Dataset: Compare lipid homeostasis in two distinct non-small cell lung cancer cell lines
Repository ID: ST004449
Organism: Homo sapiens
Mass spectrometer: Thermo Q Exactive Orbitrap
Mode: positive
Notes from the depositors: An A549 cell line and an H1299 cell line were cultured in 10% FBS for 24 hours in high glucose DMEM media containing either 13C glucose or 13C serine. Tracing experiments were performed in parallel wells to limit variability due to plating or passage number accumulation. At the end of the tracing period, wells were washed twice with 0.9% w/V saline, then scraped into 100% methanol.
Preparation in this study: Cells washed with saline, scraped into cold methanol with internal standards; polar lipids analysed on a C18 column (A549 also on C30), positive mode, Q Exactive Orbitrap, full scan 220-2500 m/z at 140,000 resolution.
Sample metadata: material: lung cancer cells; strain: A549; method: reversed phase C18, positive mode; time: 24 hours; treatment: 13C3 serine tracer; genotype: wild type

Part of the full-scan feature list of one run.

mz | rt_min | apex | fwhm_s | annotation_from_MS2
205.0682 | 1.05 | 1.8e7 | 3 |
220.9094 | 1.05 | 1.2e7 | 5 |
219.0265 | 1.05 | 9.1e6 | 3 |
618.7471 | 1.05 | 5.7e6 | 4 |
478.7854 | 1.05 | 5.4e6 | 4 |
278.8679 | 1.05 | 4.8e6 | 4 |
280.8649 | 1.05 | 4.6e6 | 4 |
538.7411 | 1.05 | 4.1e6 | 4 |
676.7058 | 1.05 | 4.0e6 | 4 |
480.7824 | 1.05 | 4.0e6 | 3 |
221.0421 | 1.05 | 3.5e6 | 3 |
736.6615 | 1.05 | 3.5e6 | 3 |
476.7883 | 1.05 | 3.3e6 | 4 |
852.5792 | 1.05 | 3.3e6 | 3 |
398.7792 | 1.05 | 3.1e6 | 3 |
734.6643 | 1.05 | 2.9e6 | 3 |
794.6195 | 1.05 | 2.9e6 | 3 |
616.7501 | 1.05 | 2.8e6 | 4 |
420.8265 | 1.06 | 8.5e6 | 4 |
502.8297 | 1.06 | 7.5e6 | 5 |
560.7884 | 1.06 | 6.3e6 | 4 |
418.8295 | 1.06 | 6.3e6 | 4 |
500.8327 | 1.06 | 5.6e6 | 5 |
702.7474 | 1.06 | 4.6e6 | 4 |
620.7442 | 1.06 | 4.6e6 | 4 |
644.7887 | 1.06 | 4.3e6 | 5 |
422.8235 | 1.06 | 4.3e6 | 4 |
558.7914 | 1.06 | 4.3e6 | 4 |
758.7088 | 1.06 | 4.1e6 | 4 |
562.7856 | 1.06 | 4.0e6 | 4 |
840.7122 | 1.06 | 3.9e6 | 4 |
678.7028 | 1.06 | 3.8e6 | 4 |
760.7060 | 1.06 | 3.8e6 | 4 |
818.6648 | 1.06 | 3.7e6 | 4 |
236.8833 | 1.06 | 3.5e6 | 5 |
504.8267 | 1.06 | 3.5e6 | 5 |
360.8708 | 1.06 | 3.4e6 | 5 |
362.8679 | 1.06 | 3.4e6 | 5 |
876.6236 | 1.06 | 3.0e6 | 4 |
238.8805 | 1.06 | 2.8e6 | 5 |
816.6678 | 1.06 | 2.8e6 | 4 |
244.9538 | 1.08 | 7.0e7 | 7 |
280.0919 | 1.08 | 2.8e7 | 4 | C8H20NO6P [M+Na]+
296.0657 | 1.08 | 1.6e7 | 3 |
442.8740 | 1.08 | 1.3e7 | 5 |
524.8772 | 1.08 | 8.5e6 | 6 |
384.9153 | 1.08 | 8.2e6 | 6 |
584.8329 | 1.08 | 7.9e6 | 5 |
666.8361 | 1.08 | 7.7e6 | 6 |
642.7916 | 1.08 | 7.1e6 | 5 |
724.7946 | 1.08 | 6.7e6 | 5 |
582.8359 | 1.08 | 6.2e6 | 5 |
806.7979 | 1.08 | 6.1e6 | 6 |
664.8390 | 1.08 | 5.8e6 | 6 |
700.7502 | 1.08 | 5.4e6 | 5 |
782.7532 | 1.08 | 5.1e6 | 5 |
784.7507 | 1.08 | 4.5e6 | 5 |
842.7093 | 1.08 | 4.5e6 | 4 |
640.7945 | 1.08 | 4.3e6 | 5 |
864.7560 | 1.08 | 4.2e6 | 4 |
722.7976 | 1.08 | 4.0e6 | 5 |
586.8299 | 1.08 | 3.9e6 | 5 |
302.9122 | 1.08 | 3.7e6 | 5 |
460.8450 | 1.08 | 3.6e6 | 6 |
804.8008 | 1.08 | 3.6e6 | 6 |
446.8679 | 1.08 | 3.5e6 | 6 |
260.9278 | 1.09 | 2.0e7 | 8 |
466.9185 | 1.09 | 1.9e7 | 7 |
355.0460 | 1.09 | 8.4e6 | 7 |
606.8803 | 1.09 | 8.1e6 | 6 |
362.0947 | 1.09 | 7.8e6 | 3 |
748.8391 | 1.09 | 7.7e6 | 5 |
746.8419 | 1.09 | 5.5e6 | 5 |
386.9123 | 1.09 | 5.2e6 | 6 |
519.0522 | 1.09 | 5.2e6 | 7 |
333.9915 | 1.09 | 4.3e6 | 7 |
326.9567 | 1.09 | 4.3e6 | 8 |
888.8013 | 1.09 | 3.7e6 | 5 |
668.8333 | 1.09 | 3.4e6 | 6 |
866.7543 | 1.09 | 3.4e6 | 4 |
458.8479 | 1.09 | 3.3e6 | 6 |
371.0199 | 1.09 | 3.1e6 | 7 |
526.1010 | 1.09 | 3.0e6 | 3 |
770.8864 | 1.10 | 8.0e6 | 6 |
688.8833 | 1.10 | 7.8e6 | 6 |
601.0554 | 1.10 | 7.6e6 | 6 |
830.8426 | 1.10 | 6.4e6 | 6 |
482.8924 | 1.10 | 5.0e6 | 7 |
828.8452 | 1.10 | 5.0e6 | 6 |
580.0008 | 1.10 | 4.6e6 | 6 |
1007.0267 | 1.10 | 4.4e6 | 6 |
912.8465 | 1.10 | 3.0e6 | 5 |
683.0586 | 1.10 | 2.8e6 | 6 |
408.9598 | 1.12 | 2.5e7 | 7 |
630.9246 | 1.12 | 1.2e7 | 6 |
548.9217 | 1.12 | 1.2e7 | 6 |
712.9279 | 1.12 | 1.1e7 | 6 |
852.8893 | 1.12 | 5.8e6 | 5 |
299.0087 | 1.12 | 5.2e6 | 7 |
925.0236 | 1.12 | 4.1e6 | 7 |
